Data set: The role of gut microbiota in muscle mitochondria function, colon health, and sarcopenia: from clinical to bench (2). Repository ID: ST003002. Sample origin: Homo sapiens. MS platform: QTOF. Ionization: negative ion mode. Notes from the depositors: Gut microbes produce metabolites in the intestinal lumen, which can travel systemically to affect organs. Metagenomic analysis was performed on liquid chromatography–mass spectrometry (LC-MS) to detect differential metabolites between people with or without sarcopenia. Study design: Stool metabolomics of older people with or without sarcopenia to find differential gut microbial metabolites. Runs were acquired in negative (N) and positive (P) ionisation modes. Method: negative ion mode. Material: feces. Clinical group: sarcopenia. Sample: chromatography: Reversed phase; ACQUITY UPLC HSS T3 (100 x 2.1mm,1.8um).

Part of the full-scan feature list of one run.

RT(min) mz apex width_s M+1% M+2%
3.61 170.884 3.7e2 26 - -
3.62 197.903 5.3e2 24 - -
3.63 121.029 6.8e2 4 - -
3.63 358.197 6.7e2 4 - -
3.63 209.949 6.2e2 37 - -
3.63 177.845 4.3e2 36 - -
3.64 269.952 4.4e2 23 - -
3.64 158.847 3.9e2 14 - -
3.64 271.948 3.4e2 11 - -
3.64 189.859 3.1e2 5 - -
3.64 343.082 5.9e2 5 - -
3.64 220.846 4.7e2 27 - -
3.64 217.107 4.6e2 2 - -
3.64 297.078 4.1e2 2 - -
3.65 375.109 5.9e2 6 - -
3.65 393.893 3.2e2 4 - -
3.65 215.129 3.0e2 3 - -
3.65 243.895 2.8e2 6 - -
3.66 243.124 8.1e2 3 - -
3.66 332.114 8.1e2 3 - -
3.66 359.120 5.2e2 4 - -
3.66 99.082 5.1e2 41 - -
3.67 357.122 9.9e2 3 - -
3.67 384.141 9.3e2 3 - -
3.67 165.056 5.1e2 4 - -
3.67 277.155 4.9e2 2 - -
3.68 259.145 9.9e2 3 - -
3.68 419.112 5.0e2 2 - -
3.68 119.037 4.0e2 18 - -
3.69 97.961 2.5e2 7 - -
3.70 181.086 8.9e2 4 - -
3.70 365.972 6.6e2 2 - -
3.70 406.197 4.7e2 3 - -
3.70 59.015 4.1e2 47 - -
3.70 89.007 3.1e2 5 - -
3.70 263.089 3.1e2 2 - -
3.70 389.967 2.7e2 2 - -
3.71 261.134 5.0e2 6 - -
3.71 373.093 4.2e2 8 - -
3.73 159.066 5.2e2 3 - -
